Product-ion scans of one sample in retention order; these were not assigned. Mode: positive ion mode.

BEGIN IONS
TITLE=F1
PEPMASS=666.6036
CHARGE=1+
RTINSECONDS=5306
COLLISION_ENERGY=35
337.3321 18
377.1494 17
434.3305 11
496.5164 11
522.6334 17
581.6625 14
591.9234 36
596.3948 14
609.3450 45
610.3981 16
618.3230 11
630.7967 30
648.3220 100
649.4915 27
END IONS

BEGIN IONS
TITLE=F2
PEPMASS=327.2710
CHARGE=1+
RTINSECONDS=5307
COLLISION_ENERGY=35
282.1312 5
310.2036 100
311.1060 4
END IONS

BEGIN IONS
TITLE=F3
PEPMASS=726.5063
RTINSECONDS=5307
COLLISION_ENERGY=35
313.2299 22
330.1711 19
424.4106 41
507.2436 25
524.4451 35
596.9522 32
597.6422 35
638.9302 19
651.9053 25
666.2631 29
668.0499 20
691.2864 32
708.3389 59
709.2829 100
END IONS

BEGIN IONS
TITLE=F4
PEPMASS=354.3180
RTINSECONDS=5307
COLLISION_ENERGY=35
295.0701 7
313.2007 100
331.0616 39
336.2274 64
END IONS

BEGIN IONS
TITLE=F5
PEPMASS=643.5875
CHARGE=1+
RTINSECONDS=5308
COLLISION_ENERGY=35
406.2741 14
411.1436 17
449.9042 14
455.3019 16
473.4472 15
511.3522 15
513.3047 22
530.5151 17
555.5681 14
585.3904 27
611.4504 21
614.5707 23
625.3509 100
626.1673 51
END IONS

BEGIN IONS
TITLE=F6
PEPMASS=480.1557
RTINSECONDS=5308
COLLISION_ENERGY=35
321.3224 15
333.1158 17
350.2695 17
361.4464 19
378.2327 14
391.2263 25
417.3467 30
418.3782 17
420.4810 52
422.1402 35
423.3973 23
461.3318 100
462.3434 96
463.5251 14
END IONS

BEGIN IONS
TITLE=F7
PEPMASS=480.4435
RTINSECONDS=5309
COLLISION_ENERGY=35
281.1702 44
300.7220 18
307.3159 59
321.7432 96
349.7410 15
392.3445 37
414.9458 36
421.3462 29
422.5150 72
438.9807 18
444.1255 52
459.6618 15
462.3112 100
463.1572 47
END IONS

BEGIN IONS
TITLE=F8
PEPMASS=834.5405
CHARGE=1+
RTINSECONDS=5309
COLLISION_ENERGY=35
317.3323 12
335.1941 75
385.2685 11
539.4435 23
540.2391 23
561.4319 24
573.5732 99
591.4371 53
763.3635 18
780.9129 19
796.4083 11
799.4717 54
817.0825 100
817.7405 16
END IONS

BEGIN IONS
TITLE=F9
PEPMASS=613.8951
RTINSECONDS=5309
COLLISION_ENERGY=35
195.1951 43
295.1104 46
309.3245 28
349.2883 35
381.3486 50
423.3814 35
457.4261 45
481.3617 37
483.1796 43
539.2277 76
553.5137 47
594.9142 42
595.7357 100
596.5780 35
END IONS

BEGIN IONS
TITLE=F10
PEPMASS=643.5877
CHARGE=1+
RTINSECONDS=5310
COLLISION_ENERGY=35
291.0800 65
325.3065 38
339.2106 68
350.9131 37
471.0955 37
495.2083 59
512.0333 36
527.0639 42
569.3544 66
575.9496 48
592.3271 37
597.3816 46
607.2585 41
625.1813 100
END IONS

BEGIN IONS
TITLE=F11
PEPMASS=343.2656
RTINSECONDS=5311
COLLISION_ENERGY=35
109.0872 5
249.2956 4
325.2119 100
END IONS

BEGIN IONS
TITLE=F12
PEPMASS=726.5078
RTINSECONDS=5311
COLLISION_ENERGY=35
277.0531 9
410.2915 22
414.5046 9
476.1138 15
580.3563 9
597.3935 100
608.3024 12
616.3852 11
652.5694 12
659.6831 18
682.4622 10
695.2723 20
708.3847 56
709.3986 74
END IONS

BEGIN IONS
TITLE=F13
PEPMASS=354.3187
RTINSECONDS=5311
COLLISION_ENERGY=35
313.2112 100
331.0422 37
336.2982 64
END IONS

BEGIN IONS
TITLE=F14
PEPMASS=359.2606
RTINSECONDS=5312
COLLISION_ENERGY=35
251.2460 13
255.0735 5
265.3192 9
284.9953 5
323.3776 6
341.2014 100
END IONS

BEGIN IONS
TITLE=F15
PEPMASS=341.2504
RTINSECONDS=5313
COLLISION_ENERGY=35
247.2502 5
323.2446 100
END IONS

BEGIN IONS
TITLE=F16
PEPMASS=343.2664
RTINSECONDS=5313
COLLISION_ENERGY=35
307.2363 5
325.1911 100
END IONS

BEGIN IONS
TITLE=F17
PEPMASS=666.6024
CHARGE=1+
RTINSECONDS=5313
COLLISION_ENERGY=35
311.3887 23
353.3868 17
476.4258 23
534.6185 20
543.5800 28
578.5217 16
590.2670 17
605.9268 17
606.7302 28
608.5916 26
610.0331 25
617.2222 20
630.9030 23
648.4908 100
END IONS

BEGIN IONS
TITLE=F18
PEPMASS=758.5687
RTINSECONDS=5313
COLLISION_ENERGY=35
281.2501 68
371.2111 19
403.4412 42
413.1380 27
417.4060 36
480.3989 20
503.3592 32
554.4128 30
567.1235 34
629.4929 44
712.3079 33
714.7067 40
719.6092 25
740.2764 100
END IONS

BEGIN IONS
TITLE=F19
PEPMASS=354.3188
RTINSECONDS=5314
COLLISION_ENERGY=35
295.1154 6
313.2118 100
318.2372 5
331.1558 36
336.2552 82
END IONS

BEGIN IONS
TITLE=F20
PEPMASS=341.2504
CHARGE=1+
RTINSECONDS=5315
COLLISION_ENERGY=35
247.2870 5
305.2918 6
323.2733 100
END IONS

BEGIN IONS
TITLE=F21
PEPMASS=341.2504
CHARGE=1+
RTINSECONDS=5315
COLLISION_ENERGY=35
122.9684 4
301.2191 5
307.2209 7
325.2187 100
END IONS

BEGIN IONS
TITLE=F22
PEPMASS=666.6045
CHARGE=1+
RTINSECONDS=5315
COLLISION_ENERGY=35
297.1012 12
301.0884 13
323.0667 14
439.7780 16
497.1088 26
529.6829 20
545.3914 11
579.8688 15
591.3593 11
607.2960 15
610.5475 20
631.3727 11
648.5673 100
649.2274 14
END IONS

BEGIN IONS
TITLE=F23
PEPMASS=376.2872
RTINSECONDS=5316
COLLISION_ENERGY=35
123.0947 22
137.0941 30
168.9514 19
183.0438 32
195.1666 14
267.2852 18
268.2515 18
327.2081 20
330.0268 30
334.3114 18
341.1322 51
344.9083 33
358.2430 100
359.1472 37
END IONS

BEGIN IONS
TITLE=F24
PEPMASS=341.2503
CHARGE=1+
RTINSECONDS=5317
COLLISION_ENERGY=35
247.2553 5
305.2169 5
323.2318 100
END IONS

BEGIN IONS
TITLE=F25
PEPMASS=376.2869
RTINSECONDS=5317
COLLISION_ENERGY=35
181.1191 10
203.1119 11
237.2241 7
327.2101 7
328.6826 8
330.1999 9
335.3607 9
340.2677 9
341.2216 21
344.9541 9
358.3799 100
359.0810 9
364.7368 9
367.0055 7
END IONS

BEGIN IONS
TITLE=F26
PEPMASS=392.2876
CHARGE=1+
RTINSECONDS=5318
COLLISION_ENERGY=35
132.1245 10
149.0106 100
150.0333 28
167.0786 18
169.1309 10
279.2130 35
280.0363 22
292.2061 11
332.2568 21
333.3810 22
341.3571 9
343.0830 10
374.2053 69
375.1636 21
END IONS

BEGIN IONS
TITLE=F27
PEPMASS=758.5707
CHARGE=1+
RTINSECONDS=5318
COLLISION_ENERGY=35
281.1908 100
368.1983 46
391.1981 39
421.5075 48
428.9023 71
526.3681 52
570.3513 39
589.0195 39
595.2686 66
628.4395 44
640.2686 50
704.9778 79
722.8126 63
734.2170 42
END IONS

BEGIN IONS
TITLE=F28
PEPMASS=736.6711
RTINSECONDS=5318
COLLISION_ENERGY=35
339.3929 59
402.3929 53
548.3819 83
554.5449 63
557.3129 64
565.3364 59
637.5546 80
662.6951 68
674.9775 80
675.9033 80
682.2346 71
690.2141 100
714.9619 55
718.3253 79
END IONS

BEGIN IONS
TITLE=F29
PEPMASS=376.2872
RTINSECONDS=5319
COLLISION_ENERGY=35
119.0560 19
123.0200 21
180.9413 28
184.8257 15
195.1530 21
278.8992 14
288.1115 18
320.1332 18
327.3057 43
333.0529 25
341.2691 92
344.1009 30
358.1396 100
359.1847 74
END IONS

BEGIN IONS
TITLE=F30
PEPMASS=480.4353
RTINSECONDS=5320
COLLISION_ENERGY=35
298.2869 17
320.2925 12
337.0806 17
344.7781 22
378.3836 12
379.2435 14
391.4027 15
392.1635 18
415.1979 14
418.3997 28
420.4079 65
434.3169 23
462.2814 100
463.0103 18
END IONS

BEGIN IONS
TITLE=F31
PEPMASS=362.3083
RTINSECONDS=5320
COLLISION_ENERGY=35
107.1424 13
120.9043 9
155.0984 16
169.0872 18
191.2077 11
247.0917 9
255.0068 11
264.1555 13
275.2590 12
305.3048 25
327.1588 30
330.9615 24
344.2741 100
345.1114 59
END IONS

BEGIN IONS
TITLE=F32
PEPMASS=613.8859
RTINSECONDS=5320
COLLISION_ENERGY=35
293.2449 20
325.1403 28
331.3366 19
351.2376 32
367.2961 23
439.1754 25
504.9365 23
525.4509 23
539.2217 58
555.5303 21
569.2780 20
577.5880 38
595.1943 100
596.3737 83
END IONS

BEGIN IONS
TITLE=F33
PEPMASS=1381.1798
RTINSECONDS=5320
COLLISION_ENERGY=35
875.0671 94
1362.8921 100
END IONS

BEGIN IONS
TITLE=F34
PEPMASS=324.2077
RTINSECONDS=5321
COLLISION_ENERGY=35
268.1628 100
END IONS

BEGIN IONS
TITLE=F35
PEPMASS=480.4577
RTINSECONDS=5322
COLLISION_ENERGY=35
154.9245 15
237.0740 15
255.1672 14
275.1277 14
308.1990 15
321.3484 12
323.1105 12
354.8994 13
393.1841 20
410.3624 11
422.2542 27
444.3552 15
462.3160 100
463.4483 23
END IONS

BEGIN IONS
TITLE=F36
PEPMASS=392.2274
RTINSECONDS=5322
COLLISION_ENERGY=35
124.8367 14
137.1341 14
149.0635 86
149.9359 54
166.9635 44
207.1972 20
243.2475 15
304.1411 22
318.3507 15
348.2844 18
356.8839 38
374.1689 100
375.1930 33
383.7536 15
END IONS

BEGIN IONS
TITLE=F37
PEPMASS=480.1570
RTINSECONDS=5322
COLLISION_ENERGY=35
226.0705 11
294.3577 12
351.1069 14
377.1827 13
391.3830 15
403.4087 13
406.4311 17
417.1810 25
419.3398 12
421.3705 22
434.1805 13
461.4774 100
462.4282 40
463.1524 12
END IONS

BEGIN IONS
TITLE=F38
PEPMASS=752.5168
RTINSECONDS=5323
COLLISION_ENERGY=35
277.2485 14
353.2686 10
440.9416 6
477.5272 6
500.1414 7
601.5953 9
622.2534 5
623.2338 5
651.7849 7
678.5421 5
699.7199 6
734.4705 29
735.3682 100
742.9006 9
END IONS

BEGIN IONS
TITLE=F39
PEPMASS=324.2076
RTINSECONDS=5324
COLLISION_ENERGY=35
212.1010 4
268.1576 100
END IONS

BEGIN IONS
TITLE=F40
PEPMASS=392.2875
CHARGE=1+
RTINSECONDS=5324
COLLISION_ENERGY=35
140.9972 16
148.9817 100
149.9809 47
167.0989 16
179.1659 15
257.1730 11
278.9821 13
279.8400 16
341.7508 18
351.0277 15
356.3648 21
357.0488 27
374.3493 50
375.2710 14
END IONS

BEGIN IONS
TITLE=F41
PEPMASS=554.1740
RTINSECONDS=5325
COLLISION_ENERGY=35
277.1313 25
321.1818 20
381.0410 29
439.3556 25
453.1077 19
479.2507 22
480.3398 17
493.1486 46
495.2092 24
517.6269 23
519.0191 17
535.3252 100
536.4848 56
537.2364 29
END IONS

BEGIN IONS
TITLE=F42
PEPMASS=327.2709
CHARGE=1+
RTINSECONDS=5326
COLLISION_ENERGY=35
215.1729 5
235.0812 6
249.1284 5
251.0108 21
252.9085 27
255.1967 14
283.1039 6
293.3428 5
311.2408 100
END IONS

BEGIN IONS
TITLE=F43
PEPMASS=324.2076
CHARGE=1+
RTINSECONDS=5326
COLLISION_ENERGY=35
268.1202 100
END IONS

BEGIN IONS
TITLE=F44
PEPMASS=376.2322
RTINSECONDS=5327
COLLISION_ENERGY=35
152.9330 12
179.8812 13
255.2722 8
259.2744 12
289.1404 11
301.0440 19
316.3105 14
317.0907 12
320.0469 14
327.0237 42
334.2292 12
358.2687 100
359.1309 42
372.0388 9
END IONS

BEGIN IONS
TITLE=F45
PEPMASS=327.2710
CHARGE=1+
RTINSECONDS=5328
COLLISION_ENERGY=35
136.9882 4
174.9926 7
183.0448 5
197.0267 5
227.1176 4
249.2934 4
250.9490 12
252.9499 24
255.1973 13
283.2668 7
293.1779 7
297.2179 6
311.1973 100
312.1627 7
END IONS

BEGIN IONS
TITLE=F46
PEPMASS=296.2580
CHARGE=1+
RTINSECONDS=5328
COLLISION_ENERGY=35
135.1107 6
243.2102 6
261.2093 19
278.1671 9
279.1941 100
END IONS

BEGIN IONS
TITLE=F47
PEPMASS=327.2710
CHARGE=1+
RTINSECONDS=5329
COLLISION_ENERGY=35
128.9246 4
214.1014 5
216.1848 6
232.9637 6
250.2091 8
282.2412 7
292.2133 4
297.1432 4
310.2178 100
311.1836 7
END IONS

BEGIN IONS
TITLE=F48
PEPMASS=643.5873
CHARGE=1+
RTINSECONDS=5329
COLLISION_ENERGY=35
369.1562 17
387.4141 21
396.2131 29
514.1931 18
546.7233 17
555.1534 22
556.7564 27
559.5038 29
583.4252 15
591.1775 15
609.1450 32
624.9578 17
626.3401 72
627.2819 100
END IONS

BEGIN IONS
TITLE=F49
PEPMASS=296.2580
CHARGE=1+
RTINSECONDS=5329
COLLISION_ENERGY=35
221.2053 4
239.2119 11
250.9476 5
261.2359 7
262.2841 12
279.1935 100
280.2353 51
281.1817 9
END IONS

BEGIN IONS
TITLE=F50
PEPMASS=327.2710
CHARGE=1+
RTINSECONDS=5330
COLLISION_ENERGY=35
174.9433 8
186.9500 5
196.9785 5
229.2432 6
249.1476 4
250.8669 17
252.9167 31
255.2620 16
269.1273 8
283.1036 7
293.1615 6
297.2922 7
311.1601 100
312.0919 4
END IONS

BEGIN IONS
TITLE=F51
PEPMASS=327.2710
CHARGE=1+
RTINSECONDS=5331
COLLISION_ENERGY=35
213.1447 5
214.1737 6
215.9979 5
228.2125 5
234.1321 6
250.2556 6
297.1410 5
310.2026 100
311.1700 5
END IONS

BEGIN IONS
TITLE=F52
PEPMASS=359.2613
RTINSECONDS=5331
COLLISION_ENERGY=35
150.8893 4
251.2573 14
323.3592 6
341.3025 100
END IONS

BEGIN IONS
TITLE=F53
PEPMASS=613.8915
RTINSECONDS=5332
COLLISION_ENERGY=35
325.2563 20
341.1981 23
369.2117 32
381.3505 32
397.1552 24
425.3947 24
483.3343 22
499.2957 21
553.3224 51
555.3552 85
567.5311 52
581.4564 41
595.2466 100
596.5153 65
END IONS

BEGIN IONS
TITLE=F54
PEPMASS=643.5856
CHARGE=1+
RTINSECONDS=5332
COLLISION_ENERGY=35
209.1729 35
327.2119 18
339.1965 16
361.3116 17
383.3452 25
434.2605 22
455.4099 24
511.3818 17
555.4961 17
569.2009 15
571.5799 13
583.4199 18
625.2464 100
626.1807 25
END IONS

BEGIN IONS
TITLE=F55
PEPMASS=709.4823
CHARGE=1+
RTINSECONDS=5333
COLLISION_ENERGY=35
537.2874 4
597.5605 100
691.3072 21
692.3184 17
END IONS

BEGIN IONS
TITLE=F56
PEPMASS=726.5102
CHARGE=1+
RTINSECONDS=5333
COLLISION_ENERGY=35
364.1865 10
376.1818 8
506.0329 8
573.9535 14
597.6102 100
617.5757 9
628.8783 11
638.0247 9
647.4316 23
659.2343 9
680.1768 14
695.4297 13
708.5088 62
709.5549 14
END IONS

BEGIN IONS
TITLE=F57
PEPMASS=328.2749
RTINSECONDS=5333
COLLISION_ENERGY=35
216.0685 7
228.0936 4
230.2046 5
233.9796 6
250.2491 8
297.1641 6
310.1335 100
END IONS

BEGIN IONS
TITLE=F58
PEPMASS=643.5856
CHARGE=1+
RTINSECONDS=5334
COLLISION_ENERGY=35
345.4047 17
364.0316 16
454.8917 17
497.7715 20
543.1991 20
573.6065 15
578.2070 26
590.9783 26
600.3985 15
603.1750 15
609.2656 30
613.3808 21
626.2044 100
627.3724 37
END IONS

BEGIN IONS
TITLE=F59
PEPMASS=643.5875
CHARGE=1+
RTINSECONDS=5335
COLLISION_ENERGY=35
320.2957 25
339.3418 40
356.2265 48
381.2015 31
411.1920 100
453.2888 25
516.8008 28
539.8939 25
541.1447 34
555.5172 30
583.3174 27
590.3015 34
624.9733 30
625.6211 77
END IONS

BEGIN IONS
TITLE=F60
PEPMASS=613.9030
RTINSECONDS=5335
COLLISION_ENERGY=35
209.0700 31
269.1383 66
311.3006 34
325.1111 54
335.3550 31
379.2938 68
418.9891 30
451.3596 43
525.1606 71
539.2069 52
553.3316 92
578.2747 41
595.2886 100
596.4974 97
END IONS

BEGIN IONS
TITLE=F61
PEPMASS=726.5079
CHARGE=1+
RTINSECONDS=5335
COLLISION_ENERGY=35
390.1569 21
406.3352 21
411.3627 26
461.4111 20
468.7080 24
596.1890 36
597.4781 100
647.5914 22
661.4247 24
664.6238 29
666.2156 20
695.2198 33
708.2808 75
709.1023 79
END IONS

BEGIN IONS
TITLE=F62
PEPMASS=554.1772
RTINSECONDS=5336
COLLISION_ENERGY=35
309.0923 16
321.1260 23
323.2211 22
347.3149 17
379.3828 18
423.3342 18
435.7528 15
459.2849 15
465.3590 50
507.1584 18
508.4625 17
509.4993 21
535.3932 100
536.3157 51
END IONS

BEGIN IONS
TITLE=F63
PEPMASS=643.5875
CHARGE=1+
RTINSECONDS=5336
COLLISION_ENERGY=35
296.8848 19
366.1677 35
386.1205 27
431.1730 21
447.2856 31
485.2276 20
556.4133 25
558.7879 22
584.2830 53
588.0345 22
591.6905 44
608.9204 65
626.4532 100
627.4233 23
END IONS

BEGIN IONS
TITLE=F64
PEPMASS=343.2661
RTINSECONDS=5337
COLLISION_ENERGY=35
307.3314 9
325.2437 100
END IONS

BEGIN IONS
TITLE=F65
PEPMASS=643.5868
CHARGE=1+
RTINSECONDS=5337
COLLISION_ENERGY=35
283.0441 41
297.0068 27
415.0870 22
437.3950 77
471.2773 34
495.5280 20
569.2921 22
583.5092 21
585.2518 29
599.3690 40
607.7200 63
609.2244 22
625.3741 100
626.3198 43
END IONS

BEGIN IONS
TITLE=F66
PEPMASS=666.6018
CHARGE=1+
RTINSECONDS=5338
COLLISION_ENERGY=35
192.9148 17
246.1002 21
324.2884 18
438.1082 20
477.2756 18
571.3768 19
592.3050 15
606.0733 31
607.8582 19
609.4141 38
610.3099 31
630.4995 28
648.4556 100
649.4044 85
END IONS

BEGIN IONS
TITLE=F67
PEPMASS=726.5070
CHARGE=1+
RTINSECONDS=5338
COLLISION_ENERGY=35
409.4144 13
524.3038 14
538.7745 14
597.4626 66
622.6477 19
652.4681 13
665.3443 17
679.9443 18
690.6080 27
695.2923 23
696.4899 13
698.3189 22
708.6401 100
709.4149 35
END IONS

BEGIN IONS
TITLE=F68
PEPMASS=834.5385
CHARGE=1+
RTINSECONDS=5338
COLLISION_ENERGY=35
313.2674 36
335.2133 28
465.4254 14
539.2946 34
561.1927 17
573.4282 46
591.1973 53
627.5735 9
681.4610 12
745.4525 10
774.4212 21
792.1404 13
799.3589 53
817.2404 100
END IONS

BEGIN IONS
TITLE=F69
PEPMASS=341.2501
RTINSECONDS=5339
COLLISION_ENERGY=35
305.3554 7
323.2231 100
END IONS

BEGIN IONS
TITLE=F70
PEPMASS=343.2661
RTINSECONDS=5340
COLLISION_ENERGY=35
325.2079 100
END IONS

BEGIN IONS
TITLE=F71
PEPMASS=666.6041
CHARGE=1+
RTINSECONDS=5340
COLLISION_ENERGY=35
358.3489 20
523.4064 19
578.4885 37
581.3282 35
586.0692 32
592.4366 45
606.3372 26
610.3652 39
625.4944 32
629.3954 33
630.1537 41
631.3651 54
648.4201 77
649.3522 100
END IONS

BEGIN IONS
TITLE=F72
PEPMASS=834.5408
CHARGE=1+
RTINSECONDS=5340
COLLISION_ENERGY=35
313.3466 45
330.7056 8
335.2773 40
353.0421 10
539.4990 24
561.3547 9
572.9891 23
573.5959 38
589.1877 9
591.5579 37
615.7824 10
781.3495 10
799.3130 46
817.2620 100
END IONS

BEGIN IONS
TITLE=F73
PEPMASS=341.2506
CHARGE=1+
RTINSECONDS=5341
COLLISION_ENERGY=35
305.1230 5
323.3371 100
END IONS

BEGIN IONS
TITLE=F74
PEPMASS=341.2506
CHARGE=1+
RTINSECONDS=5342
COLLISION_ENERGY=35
249.1845 4
301.2056 5
307.2081 6
325.1981 100
END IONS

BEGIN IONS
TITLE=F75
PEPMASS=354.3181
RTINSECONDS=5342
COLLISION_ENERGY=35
295.0724 8
313.2403 100
331.1261 43
336.2755 54
END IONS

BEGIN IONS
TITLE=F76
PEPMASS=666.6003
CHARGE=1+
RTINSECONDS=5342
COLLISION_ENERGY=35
304.2071 18
400.1854 12
465.3682 15
492.6913 22
563.5458 18
585.2153 11
603.3410 15
606.3380 23
607.1953 15
608.4156 10
609.2822 17
630.8737 10
648.4794 100
649.4797 16
END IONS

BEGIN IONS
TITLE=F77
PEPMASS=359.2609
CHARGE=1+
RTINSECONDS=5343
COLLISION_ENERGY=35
247.2383 5
251.2764 25
265.2704 8
341.1946 100
350.1251 5
END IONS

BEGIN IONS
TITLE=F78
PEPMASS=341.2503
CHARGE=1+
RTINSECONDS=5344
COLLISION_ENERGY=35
183.1086 4
305.2484 4
323.2192 100
END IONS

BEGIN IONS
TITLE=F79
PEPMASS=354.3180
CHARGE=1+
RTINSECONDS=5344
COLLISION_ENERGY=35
295.1223 6
313.1923 100
331.0782 33
336.3429 50
337.3036 5
END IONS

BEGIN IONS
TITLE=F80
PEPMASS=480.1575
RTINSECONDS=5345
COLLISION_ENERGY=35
210.0885 15
291.0927 18
335.2775 22
389.4030 15
391.4554 18
392.2028 18
419.4376 24
420.3266 14
422.4309 51
443.4293 22
444.4090 23
461.2625 100
462.2826 56
463.3971 27
END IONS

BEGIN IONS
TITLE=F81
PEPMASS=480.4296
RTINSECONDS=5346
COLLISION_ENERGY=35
193.0637 16
285.2921 14
307.1348 13
354.3705 14
362.2285 12
364.1945 11
420.3441 28
421.1949 12
422.1987 22
434.3819 44
445.1254 13
462.3667 100
463.1982 51
464.4752 14
END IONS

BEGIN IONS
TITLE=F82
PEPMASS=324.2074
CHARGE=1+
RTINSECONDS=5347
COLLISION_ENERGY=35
212.1324 5
268.1628 100
END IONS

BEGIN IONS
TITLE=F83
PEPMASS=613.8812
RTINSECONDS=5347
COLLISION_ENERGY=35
251.1502 24
309.2046 30
321.0360 25
336.9311 21
383.2440 26
423.2589 28
481.3282 23
525.2394 31
539.2341 29
553.5967 31
555.3962 25
559.7266 31
595.4073 100
596.4830 84
END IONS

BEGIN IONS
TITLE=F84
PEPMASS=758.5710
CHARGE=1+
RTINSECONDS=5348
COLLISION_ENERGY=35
258.9659 69
308.3054 44
355.1485 57
379.3225 65
411.3547 50
412.2018 48
457.5345 60
500.4578 100
504.1483 42
539.4272 50
670.7012 63
677.5905 44
722.5906 64
740.3748 91
END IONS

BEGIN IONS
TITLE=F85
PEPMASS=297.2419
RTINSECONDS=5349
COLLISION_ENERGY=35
109.0911 4
165.0601 6
239.2075 4
261.2103 9
279.1527 100
280.2957 10
END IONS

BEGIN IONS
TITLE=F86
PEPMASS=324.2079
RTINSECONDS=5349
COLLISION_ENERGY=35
268.1364 100
END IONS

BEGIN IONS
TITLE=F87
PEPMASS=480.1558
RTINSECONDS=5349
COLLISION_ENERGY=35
173.0323 48
209.0562 22
308.1005 34
335.2602 49
351.2502 24
378.2754 43
379.3163 53
391.3352 28
419.1395 43
420.3392 83
434.4595 54
443.3273 26
461.4181 99
462.4383 100
END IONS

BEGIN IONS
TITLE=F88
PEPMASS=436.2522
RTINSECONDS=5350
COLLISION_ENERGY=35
221.1053 13
243.7269 10
346.0979 13
347.2712 15
349.3031 11
350.1913 11
376.1966 34
377.3487 30
378.2681 21
390.2774 44
400.2022 17
418.3881 100
419.3700 17
427.1176 11
END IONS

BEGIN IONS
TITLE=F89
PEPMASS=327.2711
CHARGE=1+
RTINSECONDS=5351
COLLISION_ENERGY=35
174.8184 8
215.1880 8
229.1161 4
250.9649 16
253.0309 18
255.0772 16
269.2628 4
283.1852 7
297.1161 7
298.2357 9
311.1341 100
END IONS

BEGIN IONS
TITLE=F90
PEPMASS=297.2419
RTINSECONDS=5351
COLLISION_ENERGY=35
108.9855 4
233.1561 10
261.2468 12
279.1605 100
280.1959 8
281.1366 4
END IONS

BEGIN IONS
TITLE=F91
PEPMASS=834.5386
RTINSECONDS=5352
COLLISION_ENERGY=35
261.1511 19
267.0565 12
317.2749 30
330.9509 14
335.1921 46
539.3680 26
561.2487 25
573.5772 97
590.7731 20
591.4639 81
718.6420 13
781.4147 22
799.3617 61
817.3171 100
END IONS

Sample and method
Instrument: LTQ-FT (Thermo Fisher Scientific)
Sample: blank or medium control
Study: LC-MS analysis of parsley
Accession: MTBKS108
